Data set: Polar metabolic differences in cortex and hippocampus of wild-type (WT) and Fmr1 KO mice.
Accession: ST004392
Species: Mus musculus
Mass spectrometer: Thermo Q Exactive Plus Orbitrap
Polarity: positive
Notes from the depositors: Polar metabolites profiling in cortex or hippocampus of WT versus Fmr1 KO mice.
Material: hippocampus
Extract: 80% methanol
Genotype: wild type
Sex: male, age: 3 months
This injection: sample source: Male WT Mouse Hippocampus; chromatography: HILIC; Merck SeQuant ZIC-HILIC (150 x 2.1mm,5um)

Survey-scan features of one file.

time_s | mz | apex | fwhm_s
897 | 933.442 | 9.1e4 | 19
897 | 188.130 | 5.0e4 | 22
897 | 232.169 | 4.3e4 | 20
897 | 297.242 | 3.8e4 | 15
900 | 884.945 | 1.2e5 | 9
900 | 884.996 | 6.3e4 | 12
902 | 884.839 | 2.2e5 | 12
902 | 212.087 | 5.5e4 | 19
903 | 884.576 | 1.4e5 | 23
903 | 792.640 | 6.8e4 | 12
904 | 884.892 | 1.3e5 | 15
904 | 97.065 | 4.1e4 | 37
904 | 86.006 | 4.0e4 | 29
904 | 233.967 | 3.4e4 | 23
906 | 288.955 | 3.8e4 | 10
907 | 884.471 | 9.8e4 | 19
907 | 840.649 | 8.0e4 | 38
907 | 932.772 | 6.3e4 | 15
907 | 83.015 | 5.5e4 | 18
907 | 139.075 | 4.6e4 | 54
907 | 126.055 | 4.4e4 | 63
909 | 139.050 | 5.3e4 | 76
910 | 933.885 | 3.3e5 | 9
910 | 932.665 | 1.4e5 | 13
910 | 169.133 | 3.6e4 | 10
913 | 884.682 | 1.4e5 | 10
913 | 610.183 | 5.2e4 | 10
913 | 202.921 | 4.2e4 | 28
915 | 374.903 | 3.7e4 | 6
916 | 118.090 | 4.6e4 | 64
916 | 175.131 | 3.6e4 | 7
918 | 154.086 | 3.9e4 | 19
919 | 933.552 | 1.9e5 | 28
919 | 988.877 | 1.4e5 | 37
921 | 840.551 | 8.3e4 | 18
921 | 840.398 | 7.4e4 | 19
921 | 130.123 | 4.5e4 | 25
921 | 122.006 | 4.5e4 | 47
921 | 222.112 | 4.5e4 | 32
921 | 253.216 | 4.4e4 | 51
